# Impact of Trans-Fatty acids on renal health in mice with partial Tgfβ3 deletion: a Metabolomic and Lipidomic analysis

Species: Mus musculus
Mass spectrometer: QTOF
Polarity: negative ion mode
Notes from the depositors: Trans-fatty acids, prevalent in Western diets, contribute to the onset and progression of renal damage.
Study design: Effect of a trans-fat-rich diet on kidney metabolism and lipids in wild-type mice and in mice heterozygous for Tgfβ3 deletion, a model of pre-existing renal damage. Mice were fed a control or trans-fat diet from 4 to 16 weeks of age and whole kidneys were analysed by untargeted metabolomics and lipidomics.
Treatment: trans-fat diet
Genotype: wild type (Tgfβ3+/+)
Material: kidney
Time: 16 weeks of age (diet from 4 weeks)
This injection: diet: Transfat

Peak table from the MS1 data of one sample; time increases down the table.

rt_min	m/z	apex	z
33.52	392.881	1.2e3	-
33.52	405.863	1.1e3	-
33.52	422.851	1.1e3	-
33.52	154.899	1.1e3	-
33.52	482.813	1.1e3	-
33.52	150.961	1.0e3	-
33.52	1004.957	1.0e3	-
33.52	215.867	9.5e2	-
33.53	988.929	3.1e3	-
33.53	1038.927	2.7e3	-
33.53	1215.983	1.4e3	-
33.53	123.901	1.4e3	-
33.53	370.857	1.3e3	-
33.53	234.867	1.3e3	-
33.53	152.900	1.2e3	-
33.53	1140.934	1.2e3	-
33.53	213.916	1.2e3	-
33.53	236.863	1.2e3	-
33.53	107.907	1.1e3	-
33.53	184.921	1.1e3	-
33.53	856.951	9.9e2	-
33.53	171.820	8.9e2	-
33.55	428.977	3.5e3	-
33.55	540.974	2.5e3	-
33.55	270.865	2.4e3	-
33.55	900.949	2.3e3	-
33.55	351.881	2.1e3	-
33.55	453.869	2.0e3	-
33.55	420.852	1.7e3	-
33.55	503.866	1.6e3	-
33.55	824.947	1.5e3	-
33.55	201.892	1.5e3	-
33.55	465.851	1.4e3	-
33.55	191.860	1.4e3	-
33.55	178.993	1.4e3	-
33.55	301.883	1.3e3	-
33.55	322.859	1.2e3	-
33.55	461.902	1.2e3	-
33.55	511.896	1.1e3	-
33.55	1019.956	1.1e3	-
